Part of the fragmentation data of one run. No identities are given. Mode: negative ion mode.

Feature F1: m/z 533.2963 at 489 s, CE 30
59.014 = 1.00
99.046 = 0.79
170.812 = 0.75
196.857 = 0.62
146.948 = 0.61
335.876 = 0.58

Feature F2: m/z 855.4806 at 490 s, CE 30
301.219 = 1.00
407.926 = 0.48
197.928 = 0.47
388.229 = 0.44

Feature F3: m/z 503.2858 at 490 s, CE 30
59.014 = 1.00
87.009 = 0.64
198.094 = 0.53
115.912 = 0.51
66.095 = 0.46

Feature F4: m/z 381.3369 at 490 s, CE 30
381.341 = 1.00
217.004 = 0.29
229.838 = 0.18
347.068 = 0.17
225.001 = 0.16

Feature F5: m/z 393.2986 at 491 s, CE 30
311.295 = 1.00
393.300 = 0.25
59.014 = 0.16
73.029 = 0.09

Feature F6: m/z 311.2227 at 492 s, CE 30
311.296 = 1.00

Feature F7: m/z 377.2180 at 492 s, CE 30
59.014 = 1.00
135.482 = 0.45
165.869 = 0.39
174.236 = 0.39
89.640 = 0.39
129.511 = 0.38

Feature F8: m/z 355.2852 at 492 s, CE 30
355.289 = 1.00
59.014 = 0.96
77.696 = 0.63
64.375 = 0.58
50.383 = 0.53

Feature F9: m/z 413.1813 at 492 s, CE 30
59.014 = 1.00
78.022 = 0.33
119.963 = 0.27
67.002 = 0.26
190.841 = 0.24

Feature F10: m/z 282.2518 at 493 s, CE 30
282.253 = 1.00
97.187 = 0.08
142.447 = 0.07
183.765 = 0.07
61.604 = 0.07
69.484 = 0.07
64.562 = 0.07
84.070 = 0.06

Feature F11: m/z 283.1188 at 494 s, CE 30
99.044 = 1.00

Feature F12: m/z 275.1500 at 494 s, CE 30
59.014 = 1.00
275.152 = 0.96
196.101 = 0.35
72.026 = 0.33

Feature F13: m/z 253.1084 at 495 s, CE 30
209.154 = 1.00
58.220 = 0.17
198.626 = 0.16

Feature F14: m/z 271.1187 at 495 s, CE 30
271.121 = 1.00
59.014 = 0.48
87.009 = 0.35
165.093 = 0.30
183.104 = 0.26
176.879 = 0.25
76.983 = 0.24
51.076 = 0.19

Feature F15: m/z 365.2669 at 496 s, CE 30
283.266 = 1.00
59.014 = 0.28
79.533 = 0.23
365.269 = 0.22
134.418 = 0.18
57.446 = 0.18

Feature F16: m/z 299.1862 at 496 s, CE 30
217.003 = 1.00
59.014 = 0.44
87.009 = 0.36
125.062 = 0.20

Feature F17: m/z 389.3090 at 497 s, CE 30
59.014 = 1.00
87.009 = 0.08
97.957 = 0.07
72.094 = 0.07

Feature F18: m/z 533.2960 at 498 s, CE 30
59.014 = 1.00
87.963 = 0.67
263.139 = 0.62
73.890 = 0.62
76.108 = 0.59
90.043 = 0.57

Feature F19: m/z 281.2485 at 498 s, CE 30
281.249 = 1.00
237.186 = 0.01

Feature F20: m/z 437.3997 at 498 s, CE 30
437.401 = 1.00
61.988 = 0.11
407.733 = 0.03
382.704 = 0.03

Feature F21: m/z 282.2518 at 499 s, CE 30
282.252 = 1.00
98.587 = 0.09
99.046 = 0.09
72.173 = 0.09
59.399 = 0.09
88.145 = 0.09
201.738 = 0.08

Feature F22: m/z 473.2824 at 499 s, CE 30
473.283 = 1.00
59.014 = 0.40
61.988 = 0.14
316.045 = 0.11
169.835 = 0.11
92.046 = 0.11

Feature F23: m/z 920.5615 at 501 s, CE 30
141.017 = 1.00
169.034 = 0.12
492.337 = 0.12
136.298 = 0.12

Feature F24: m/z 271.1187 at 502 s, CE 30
271.119 = 1.00
183.103 = 0.36

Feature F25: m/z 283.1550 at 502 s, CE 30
283.156 = 1.00
59.014 = 0.78

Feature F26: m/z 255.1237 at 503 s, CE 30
55.013 = 1.00

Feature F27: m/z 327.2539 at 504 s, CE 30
327.258 = 1.00
59.014 = 0.94
316.349 = 0.29
307.860 = 0.28
94.027 = 0.28
309.137 = 0.26
238.283 = 0.25

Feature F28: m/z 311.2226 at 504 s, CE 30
311.223 = 1.00
228.774 = 0.44

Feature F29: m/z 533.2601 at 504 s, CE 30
59.014 = 1.00
172.705 = 0.95
128.663 = 0.94
107.938 = 0.81

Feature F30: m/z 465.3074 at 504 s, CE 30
59.014 = 1.00
61.988 = 0.36
223.253 = 0.35
121.030 = 0.34
66.973 = 0.33

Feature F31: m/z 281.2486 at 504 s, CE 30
281.249 = 1.00
281.182 = 0.01
281.141 = 0.01
281.330 = 0.01
281.165 = 0.01
281.312 = 0.01

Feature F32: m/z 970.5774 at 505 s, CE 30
141.017 = 1.00
184.188 = 0.05
824.401 = 0.05
208.972 = 0.05
159.040 = 0.05
586.551 = 0.05
305.251 = 0.05
619.254 = 0.05

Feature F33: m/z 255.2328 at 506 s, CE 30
255.233 = 1.00
173.046 = 0.01
87.009 = 0.01

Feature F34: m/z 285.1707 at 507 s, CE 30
59.014 = 1.00
285.173 = 0.62
121.030 = 0.61
87.009 = 0.36

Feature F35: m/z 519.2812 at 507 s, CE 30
59.014 = 1.00
113.061 = 0.66
58.946 = 0.45
161.112 = 0.42
303.683 = 0.41

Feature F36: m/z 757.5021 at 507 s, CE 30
279.234 = 1.00
265.219 = 0.65
267.234 = 0.61
757.510 = 0.58
281.249 = 0.49
305.249 = 0.45
598.626 = 0.23

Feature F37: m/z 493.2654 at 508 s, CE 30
59.014 = 1.00
113.061 = 0.58
83.983 = 0.51
324.664 = 0.48
61.988 = 0.45
110.856 = 0.43
357.093 = 0.42
247.222 = 0.38

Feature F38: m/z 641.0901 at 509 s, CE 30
543.051 = 1.00
226.799 = 0.51
94.997 = 0.51
202.877 = 0.42

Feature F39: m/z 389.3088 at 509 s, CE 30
59.014 = 1.00
87.009 = 0.11
329.160 = 0.08
197.952 = 0.07

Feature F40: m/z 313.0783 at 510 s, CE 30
91.022 = 1.00
59.014 = 0.37
51.062 = 0.09
143.072 = 0.09

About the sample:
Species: Caenorhabditis elegans
Instrument: Thermo Orbitrap ID-X Tribrid
Study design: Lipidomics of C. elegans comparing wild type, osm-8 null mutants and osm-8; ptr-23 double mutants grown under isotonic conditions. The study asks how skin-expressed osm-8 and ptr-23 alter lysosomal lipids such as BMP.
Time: day 1 adult
Genotype: osm-8(dr170) mutant
Material: whole worms (day 1 adults)
Method: negative mode lipidomics, C18
Medium: NGM plates with OP50, 51 mM NaCl
Dataset: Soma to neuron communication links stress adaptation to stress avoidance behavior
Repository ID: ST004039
